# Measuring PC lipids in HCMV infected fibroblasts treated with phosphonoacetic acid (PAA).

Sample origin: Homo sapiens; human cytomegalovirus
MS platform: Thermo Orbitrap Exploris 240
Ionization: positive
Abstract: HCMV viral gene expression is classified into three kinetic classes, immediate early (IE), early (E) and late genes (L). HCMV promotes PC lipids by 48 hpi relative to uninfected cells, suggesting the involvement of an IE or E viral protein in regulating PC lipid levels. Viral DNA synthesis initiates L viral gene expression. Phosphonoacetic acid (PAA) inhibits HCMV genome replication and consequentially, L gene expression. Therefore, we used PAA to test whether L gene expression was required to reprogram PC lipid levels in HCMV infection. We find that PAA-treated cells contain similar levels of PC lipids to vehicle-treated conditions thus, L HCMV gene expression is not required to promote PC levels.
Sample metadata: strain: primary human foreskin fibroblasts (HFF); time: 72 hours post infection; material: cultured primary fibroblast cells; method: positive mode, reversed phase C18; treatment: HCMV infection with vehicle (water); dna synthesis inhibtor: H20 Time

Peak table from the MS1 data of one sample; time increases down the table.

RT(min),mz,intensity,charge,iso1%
9.85,675.5897,3.6e5,1,50
9.85,740.7129,2.0e5,1,44
9.85,1396.9337,1.1e5,-,-
9.85,1417.9119,8.3e4,-,-
9.85,559.4933,7.4e4,-,-
9.85,691.5639,7.0e4,-,-
9.87,1390.9754,2.2e5,1,88
9.87,596.6087,1.2e5,-,-
9.88,886.7255,8.4e4,-,-
9.90,1395.9297,1.4e5,-,-
9.90,696.6492,1.2e5,1,41
9.90,912.7412,9.8e4,-,-
9.90,610.6244,7.7e4,-,-
9.90,1418.9175,7.2e4,-,-
9.90,249.1849,6.8e4,-,-
9.90,864.6256,6.5e4,-,-
9.91,881.7184,8.1e4,-,-
9.91,300.0722,7.1e4,-,-
9.93,925.7447,1.6e5,-,-
9.93,1075.7132,7.4e4,-,-
9.93,467.4936,7.4e4,-,-
9.95,201.2043,1.0e5,-,-
9.95,251.1641,7.9e4,-,-
9.95,1373.9480,7.0e4,-,-
9.95,651.8661,6.7e4,-,-
9.96,488.8722,9.1e4,-,-
9.98,1416.9897,1.7e5,1,88
9.98,324.2467,9.0e4,-,-
9.98,764.7128,7.4e4,-,-
9.99,722.6657,1.2e5,1,59
9.99,1421.9472,1.0e5,1,104
9.99,661.6164,9.5e4,-,-
9.99,951.7602,8.7e4,-,-
9.99,244.2270,6.9e4,-,-
10.01,665.5690,9.2e4,-,-
10.01,443.2195,8.5e4,-,-
10.03,489.3132,1.0e5,-,-
10.03,533.4392,7.8e4,-,-
10.03,1076.7172,6.5e4,-,-
10.04,205.0859,8.5e4,-,-
10.04,821.5219,7.5e4,-,-
10.04,384.3470,7.4e4,-,-
10.04,1418.9973,6.8e4,-,-
10.06,1404.9920,1.1e5,-,-
10.07,526.4312,1.1e5,-,-
10.09,900.7411,7.8e5,1,63
10.09,950.7561,1.7e5,-,-
10.09,779.5570,7.8e4,-,-
10.11,700.2535,7.3e4,-,-
10.12,1392.9910,1.7e5,-,-
10.12,1443.0067,1.3e5,1,93
10.12,1397.9465,1.1e5,-,-
10.12,355.0698,7.7e4,-,-
10.12,884.7460,7.2e4,-,-
10.14,1129.3163,5.3e5,1,89
10.14,592.4572,6.5e4,-,-
10.16,1128.3154,3.5e5,-,-
10.16,805.5499,1.9e5,-,-
10.17,1398.9501,1.0e5,-,-
10.17,858.7305,1.0e5,-,-
10.17,238.1671,7.4e4,-,-
10.17,821.1902,7.1e4,-,-
10.19,926.7569,5.8e5,1,73
10.19,630.6184,3.6e5,1,28
10.19,1393.9948,1.3e5,-,-
10.20,1445.9438,2.2e5,1,74
10.20,444.4047,9.7e4,-,-
10.22,1423.9605,5.1e5,1,96
10.22,952.7722,1.7e5,1,65
10.22,816.7026,9.0e4,-,-
10.22,467.3822,7.1e4,-,-
10.24,1419.0055,7.3e5,1,83
10.24,1401.9805,2.0e5,1,92
10.24,592.4569,9.4e4,-,-
10.25,1467.9265,1.5e5,1,110
10.25,977.7763,6.5e4,-,-
10.27,680.7027,1.2e5,-,-
10.28,907.2602,9.8e4,-,-
10.28,872.6499,9.6e4,-,-
10.28,544.1377,9.4e4,-,-
10.28,213.2043,8.1e4,-,-
10.28,862.6463,8.0e4,-,-
10.30,698.6656,2.3e5,1,45
10.30,782.7600,1.7e5,-,-
10.30,703.6211,1.4e5,-,-
10.30,230.2114,1.3e5,-,-
10.30,520.3996,1.3e5,-,-
10.30,582.8621,8.1e4,-,-
10.32,740.7125,1.8e5,-,-
10.32,663.6284,1.7e5,-,-
10.32,532.3992,1.5e5,-,-
10.32,443.2195,1.1e5,-,-
10.32,754.7289,1.0e5,-,-
10.32,1091.6861,7.7e4,-,-
10.32,365.1573,7.6e4,-,-
10.32,614.4837,6.5e4,-,-
10.33,819.5168,3.9e5,-,-
10.33,1445.0209,3.9e5,1,97
10.33,724.6815,2.2e5,1,52
10.33,1427.9930,1.2e5,1,71
10.33,468.3886,1.1e5,-,-
10.33,1493.9404,8.6e4,1,93
10.33,780.7436,7.2e4,-,-
10.33,834.5235,6.6e4,-,-
10.35,1449.9765,2.9e5,1,77
10.35,1471.9586,1.2e5,1,95
10.35,1469.0203,1.1e5,1,73
10.36,808.7754,8.8e4,-,-
10.38,976.7729,8.5e4,-,-
10.38,1438.9836,7.5e4,-,-
10.40,1433.0225,1.2e5,1,92
10.40,838.8380,8.2e4,-,-
10.40,559.4935,7.8e4,-,-
10.41,369.3515,9.8e4,-,-
10.41,512.4152,7.0e4,-,-
10.43,813.6852,7.4e4,-,-
10.44,1203.3344,4.5e5,1,92
10.44,1202.3334,3.5e5,-,-
10.44,762.2184,1.1e5,-,-
10.44,520.4359,8.7e4,-,-
10.44,262.1518,7.5e4,-,-
10.46,531.4619,7.4e4,-,-
10.46,718.8372,7.2e4,-,-
10.48,1471.0363,1.7e5,1,94
10.48,1476.9952,1.3e5,1,42
10.48,1403.9941,1.1e5,-,-
10.48,978.7883,1.0e5,-,-
10.48,544.1376,7.0e4,-,-
10.48,594.6013,6.9e4,-,-
10.48,705.4207,6.7e4,-,-
10.49,1421.0213,2.7e5,1,93
10.49,318.2444,9.3e4,-,-
10.49,897.7519,9.1e4,-,-
10.49,1447.9629,7.8e4,1,79
10.49,733.5568,6.9e4,-,-
10.51,812.6548,4.2e5,1,44
10.51,882.7331,1.2e5,1,59
10.51,324.2467,7.9e4,-,-
10.52,684.6503,8.7e4,-,-
10.52,422.3267,8.4e4,-,-
10.52,1470.9526,6.6e4,-,-
10.54,1474.9791,2.5e5,1,65
10.54,1425.9768,2.1e5,1,59
10.54,1459.0361,7.3e4,-,-
10.54,908.2588,7.0e4,-,-
10.54,530.4199,6.9e4,-,-
10.56,1495.9564,1.4e5,1,134
10.56,311.2344,8.5e4,-,-
10.56,1497.0473,7.4e4,-,-
10.57,1430.0109,2.2e5,1,122
10.57,815.6992,1.1e5,-,-
10.57,424.8968,6.5e4,-,-
10.59,1473.9745,2.5e5,-,-
10.61,1451.9918,5.5e5,1,76
10.61,928.7723,2.0e5,-,-
10.61,419.3158,1.3e5,-,-
10.61,1498.0566,7.4e4,-,-
10.61,562.4466,7.0e4,-,-
10.62,562.4015,9.4e4,-,-
10.62,1455.0089,7.9e4,-,-
10.64,632.6338,1.2e5,1,51
10.65,929.7759,1.6e5,-,-
10.65,423.3259,1.0e5,-,-
10.65,684.6495,7.0e4,-,-
10.67,700.2526,8.4e4,-,-
10.69,1473.0518,2.6e5,1,80
10.69,954.7882,2.3e5,-,-
10.69,1478.0090,1.8e5,1,110
10.69,1521.9721,9.2e4,-,-
10.69,1457.0279,8.9e4,-,-
10.69,1499.9903,7.2e4,-,-
10.70,217.1070,8.4e4,-,-
10.72,1278.3523,5.0e5,1,61
10.72,687.2016,1.0e5,-,-
10.72,443.2197,8.1e4,-,-
10.73,1276.3536,3.2e5,1,114
10.73,1461.0533,1.1e5,1,65
10.73,1456.0219,9.3e4,-,-
10.75,726.6975,1.2e5,-,-
10.75,821.5220,7.4e4,-,-
10.77,1499.0658,8.8e4,-,-
10.77,1427.9952,7.6e4,-,-
10.78,955.7919,1.5e5,-,-
10.78,1423.0362,1.1e5,1,71
10.78,612.1824,8.9e4,-,-
10.78,908.2577,8.3e4,-,-
10.78,592.4572,7.0e4,-,-
10.80,453.3668,1.0e5,-,-
10.80,740.6763,1.0e5,-,-
10.80,531.4620,7.2e4,-,-
10.81,517.4464,8.1e4,-,-
10.83,1450.0547,1.6e5,1,41
10.83,1500.0717,1.0e5,-,-
10.83,700.2534,1.0e5,-,-
10.83,355.0698,8.0e4,-,-
10.83,251.1642,7.7e4,-,-
10.83,614.4829,7.4e4,-,-
10.83,356.9093,6.8e4,-,-
10.85,752.7135,7.2e4,-,-
10.86,384.3475,6.9e4,-,-
10.86,980.8036,6.7e4,-,-
10.86,718.8373,6.5e4,-,-
10.88,594.6010,7.1e4,-,-
10.88,238.1026,6.5e4,-,-
10.89,766.6919,1.9e5,1,69
10.89,808.7384,1.2e5,-,-
10.89,836.7707,8.1e4,-,-
10.91,610.1841,1.9e5,-,-
10.91,850.7851,1.3e5,-,-
10.91,1459.0462,1.2e5,-,-
10.91,1455.0117,1.1e5,-,-
10.91,497.3813,8.6e4,-,-
10.91,236.1726,8.2e4,-,-
10.91,1504.0180,8.2e4,-,-
10.93,1480.0245,1.8e5,1,82
10.93,871.6478,1.7e5,1,60
10.93,1502.0075,1.5e5,-,-
10.94,1475.0675,3.1e5,1,100
10.94,207.1744,7.8e4,-,-
10.96,1458.0405,9.0e4,-,-
10.96,1523.9874,6.5e4,1,140
10.97,674.6298,6.9e4,-,-
11.01,1351.3733,4.0e5,1,115
11.01,700.6270,1.6e5,-,-
11.01,784.7212,8.7e4,-,-
11.02,1350.3721,2.8e5,-,-
11.02,834.7541,8.6e4,-,-
11.02,754.6923,8.0e4,-,-
11.02,848.7687,7.9e4,-,-
11.02,468.3887,7.7e4,-,-
11.04,560.4306,1.3e5,-,-
11.04,876.8013,1.2e5,-,-
11.06,792.7076,2.1e5,1,58
11.06,207.1855,8.1e4,-,-
11.06,835.7570,7.6e4,-,-
11.07,762.2183,9.4e4,-,-
11.07,610.6244,8.0e4,-,-
11.07,496.4199,6.8e4,-,-
11.09,707.4909,1.1e5,-,-
11.09,221.1172,8.3e4,-,-
11.09,213.2043,6.7e4,-,-
11.09,862.6465,6.7e4,-,-
11.10,726.5023,9.6e4,-,-
11.12,217.1071,8.6e4,-,-
11.12,888.8027,7.7e4,-,-
11.14,818.7230,1.6e5,-,-
11.14,780.7073,9.9e4,-,-
11.14,626.2823,7.6e4,-,-
11.14,614.4835,7.1e4,-,-
11.17,956.8010,7.3e4,-,-
11.18,324.2468,7.6e4,-,-
11.20,982.8193,1.2e5,1,68
11.20,443.2193,7.4e4,-,-
11.22,518.3837,9.4e4,-,-
11.22,712.4860,8.5e4,-,-
11.23,978.7900,2.2e5,1,71
11.23,489.3130,1.2e5,-,-
11.23,439.4620,1.1e5,-,-
11.23,560.8712,9.5e4,-,-
11.23,862.7847,8.6e4,-,-
11.23,574.4464,7.8e4,-,-
11.23,468.3892,7.4e4,-,-
11.23,544.1376,7.3e4,-,-
11.23,467.3823,7.1e4,-,-
11.23,807.7262,6.9e4,-,-
11.25,768.7076,6.2e5,1,44
11.25,901.6471,3.1e5,1,62
11.25,810.7547,2.8e5,1,56
11.25,415.2724,2.6e5,-,-
11.25,824.7700,2.4e5,1,44
11.25,838.7849,1.7e5,1,45
11.25,773.6634,1.2e5,-,-
11.25,611.1844,1.0e5,-,-
11.25,467.4934,7.4e4,-,-
11.26,852.8013,3.5e5,1,56
11.26,372.3190,1.2e5,-,-
11.26,498.2432,1.1e5,-,-
11.26,658.5100,7.7e4,-,-
11.26,497.3815,7.4e4,-,-
11.26,779.5571,7.2e4,-,-
11.28,804.5464,5.8e5,-,-
11.28,1425.3916,3.7e5,1,122
11.28,1424.3911,2.6e5,-,-
11.28,488.8722,1.1e5,-,-
11.28,806.7227,1.1e5,-,-
11.28,577.4210,1.0e5,-,-
11.28,300.0721,9.7e4,-,-
11.28,496.4200,8.3e4,-,-
11.28,760.8217,7.0e4,-,-
11.30,369.3517,3.5e5,-,-
11.30,860.7717,7.3e4,-,-
11.31,289.2097,1.6e5,-,-
11.33,799.6784,2.3e5,1,52
11.33,438.3784,7.1e4,-,-
11.34,878.8166,6.8e5,1,63
11.34,864.8004,4.5e5,1,60
11.34,850.7855,3.9e5,1,62
11.34,868.7392,9.7e4,-,-
11.34,788.6159,8.2e4,-,-
11.34,207.1855,7.3e4,-,-
11.36,836.7702,6.1e5,1,65
11.36,907.2599,1.1e5,-,-
11.36,570.4573,9.9e4,-,-
11.36,780.5685,7.4e4,-,-
11.39,492.8838,8.3e4,-,-
11.41,240.2322,9.3e4,-,-
11.41,266.2226,6.6e4,-,-
11.42,841.6681,1.4e5,-,-
11.42,687.2014,9.2e4,-,-
11.42,821.1904,8.4e4,-,-
11.42,485.4672,8.1e4,-,-
11.44,825.6941,2.4e5,-,-
11.44,820.5207,1.8e5,-,-
11.44,894.7543,1.4e5,1,79
11.44,239.2248,1.1e5,-,-
11.44,872.6501,1.0e5,-,-
11.44,236.1725,7.7e4,-,-
11.46,904.8325,7.3e5,1,61
11.46,862.7857,6.1e5,1,63
11.46,890.8168,4.5e5,1,67
11.46,844.7388,2.0e5,1,41
11.46,782.7233,1.5e5,-,-
11.46,431.2374,1.4e5,-,-
11.46,862.6479,8.2e4,-,-
11.46,517.4463,7.8e4,-,-
11.46,520.4359,6.7e4,-,-
11.47,876.8014,3.9e5,1,60
11.47,783.7263,1.3e5,-,-
11.47,980.8624,9.3e4,-,-
11.49,896.7678,2.3e5,-,-
11.49,826.6975,1.2e5,-,-
11.49,453.3667,1.0e5,-,-
11.49,515.8911,9.9e4,-,-
11.49,318.2446,7.1e4,-,-
11.50,688.6029,4.4e5,1,53
11.50,730.6498,1.6e5,1,58
11.50,324.2467,8.7e4,-,-
11.50,531.4620,6.6e4,-,-
11.50,592.4568,6.6e4,-,-
11.52,772.6964,1.3e5,-,-
11.52,658.5098,7.6e4,-,-
11.52,205.0859,7.4e4,-,-
11.52,438.3785,7.0e4,-,-
11.54,870.7543,3.2e5,1,64
11.54,1498.4107,2.2e5,1,138
11.54,903.8203,1.7e5,-,-
11.54,710.5910,1.7e5,-,-
11.54,699.2556,1.2e5,-,-
11.54,955.8519,1.0e5,-,-
11.54,238.1026,9.1e4,-,-
11.54,489.3129,6.8e4,-,-
11.55,808.7390,3.9e5,1,44
11.55,916.8323,3.0e5,-,-
11.55,850.7859,1.8e5,-,-
11.55,893.8357,1.7e5,-,-
11.55,851.7097,1.3e5,1,56
11.55,912.8018,9.6e4,-,-
11.55,614.4834,6.8e4,-,-
11.57,930.8481,4.4e5,1,66
11.57,244.2270,6.9e4,-,-
11.57,626.2821,6.7e4,-,-
11.57,249.1848,6.5e4,-,-
11.59,694.6495,1.7e5,1,55
11.59,920.7701,9.4e4,-,-
11.59,867.6854,7.8e4,-,-
11.59,760.8217,6.6e4,-,-
11.60,888.8013,3.9e5,1,59
11.60,680.6339,3.3e5,1,54
11.60,902.8167,2.5e5,-,-
11.60,917.8357,1.6e5,-,-
11.60,708.6648,1.2e5,-,-
11.60,318.2445,8.1e4,-,-
11.60,540.4467,7.2e4,-,-
11.62,643.5425,2.7e5,1,56
11.62,722.6810,2.5e5,1,49
11.62,638.5871,1.4e5,-,-
11.63,897.7734,2.0e5,-,-
11.65,981.8690,1.2e5,-,-
11.65,558.4520,6.9e4,-,-
11.67,225.2092,1.2e5,-,-
11.67,424.8967,8.6e4,-,-
11.67,839.7095,8.5e4,-,-
11.67,718.8374,7.2e4,-,-
11.67,492.8839,6.9e4,-,-
11.68,852.8009,5.6e5,1,52
11.68,834.7543,4.1e5,1,66
11.68,748.6967,1.6e5,-,-
11.68,217.1070,9.2e4,-,-
11.70,838.7857,8.3e5,1,67
11.70,866.8133,6.5e5,1,52
11.70,801.6940,2.7e5,1,60
11.70,664.6028,2.4e5,1,51
11.70,706.6496,2.2e5,1,58
11.70,957.8672,1.9e5,-,-
11.70,817.6677,1.9e5,-,-
11.70,928.8329,1.5e5,-,-
11.70,943.8513,1.2e5,-,-
11.70,721.6688,1.1e5,-,-
11.70,680.7029,9.0e4,-,-
11.71,872.7700,5.7e5,-,-
